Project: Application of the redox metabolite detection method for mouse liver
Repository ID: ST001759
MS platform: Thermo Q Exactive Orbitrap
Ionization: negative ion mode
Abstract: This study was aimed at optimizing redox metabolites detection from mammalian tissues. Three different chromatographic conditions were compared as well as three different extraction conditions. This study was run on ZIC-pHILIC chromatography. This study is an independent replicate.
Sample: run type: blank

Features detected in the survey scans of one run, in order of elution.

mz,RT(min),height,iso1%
94.984,11.26,1.8e4,-
206.938,11.26,1.7e4,-
397.228,11.26,1.5e4,-
262.153,11.26,1.5e4,-
221.155,11.26,1.4e4,-
214.934,11.26,1.3e4,-
297.918,11.26,1.3e4,-
341.869,11.26,1.1e4,-
158.935,11.30,1.8e4,-
197.155,11.30,1.7e4,-
259.921,11.30,1.5e4,-
192.103,11.30,1.5e4,-
275.936,11.30,1.4e4,-
313.079,11.30,1.3e4,-
372.067,11.30,1.2e4,-
392.864,11.30,1.2e4,-
240.059,11.30,1.1e4,-
197.958,11.34,2.1e4,-
125.097,11.34,1.9e4,-
139.015,11.34,1.6e4,-
183.139,11.34,1.5e4,-
123.045,11.34,1.4e4,-
428.840,11.34,1.3e4,-
149.061,11.37,2.1e4,-
233.191,11.37,1.8e4,-
116.072,11.37,1.8e4,-
251.166,11.37,1.6e4,-
221.119,11.37,1.5e4,-
255.240,11.37,1.3e4,-
398.874,11.37,1.3e4,-
196.011,11.41,2.4e4,-
238.128,11.41,2.0e4,-
247.931,11.41,1.3e4,-
225.150,11.41,1.1e4,-
159.103,11.45,2.1e4,-
380.863,11.45,1.4e4,-
418.867,11.45,1.3e4,-
311.892,11.45,1.3e4,-
123.009,11.48,1.8e4,-
139.077,11.48,1.8e4,-
120.972,11.48,1.8e4,-
187.061,11.48,1.7e4,-
236.174,11.48,1.6e4,-
191.108,11.48,1.5e4,-
450.818,11.48,1.4e4,-
107.934,11.48,1.2e4,-
145.087,11.52,2.2e4,-
137.987,11.52,1.5e4,-
431.031,11.52,1.4e4,-
291.160,11.52,1.3e4,-
170.082,11.52,1.3e4,-
212.075,11.56,1.6e4,-
201.077,11.56,1.6e4,-
130.051,11.56,1.5e4,-
164.955,11.56,1.4e4,-
315.058,11.56,1.3e4,-
280.237,11.56,1.3e4,-
214.934,11.56,1.3e4,-
160.062,11.56,1.3e4,-
167.108,11.56,1.1e4,-
164.940,11.59,1.8e4,-
150.938,11.59,1.8e4,-
113.036,11.59,1.6e4,-
428.827,11.59,1.5e4,-
77.970,11.59,1.4e4,-
358.881,11.59,1.3e4,-
131.071,11.63,2.3e4,-
156.952,11.63,2.1e4,-
242.221,11.63,2.1e4,-
123.045,11.63,1.9e4,-
259.921,11.63,1.8e4,-
168.013,11.63,1.6e4,-
119.050,11.63,1.6e4,-
412.849,11.63,1.5e4,-
183.968,11.63,1.5e4,-
308.883,11.63,1.5e4,-
280.207,11.63,1.5e4,-
167.072,11.63,1.3e4,-
348.883,11.63,1.2e4,-
139.015,11.63,1.2e4,-
142.051,11.63,1.2e4,-
330.871,11.67,2.0e4,-
165.056,11.67,1.5e4,-
161.036,11.67,1.5e4,-
227.129,11.67,1.4e4,-
197.082,11.67,1.2e4,-
291.896,11.70,2.0e4,-
80.012,11.70,1.5e4,-
166.051,11.70,1.3e4,-
197.958,11.74,2.0e4,-
83.014,11.74,1.5e4,-
88.988,11.74,1.4e4,-
126.093,11.74,1.4e4,-
163.040,11.74,1.2e4,-
291.160,11.74,1.1e4,-
328.888,11.74,1.1e4,-
157.051,11.78,2.1e4,-
247.912,11.78,2.1e4,-
213.150,11.78,1.7e4,-
297.918,11.78,1.6e4,-
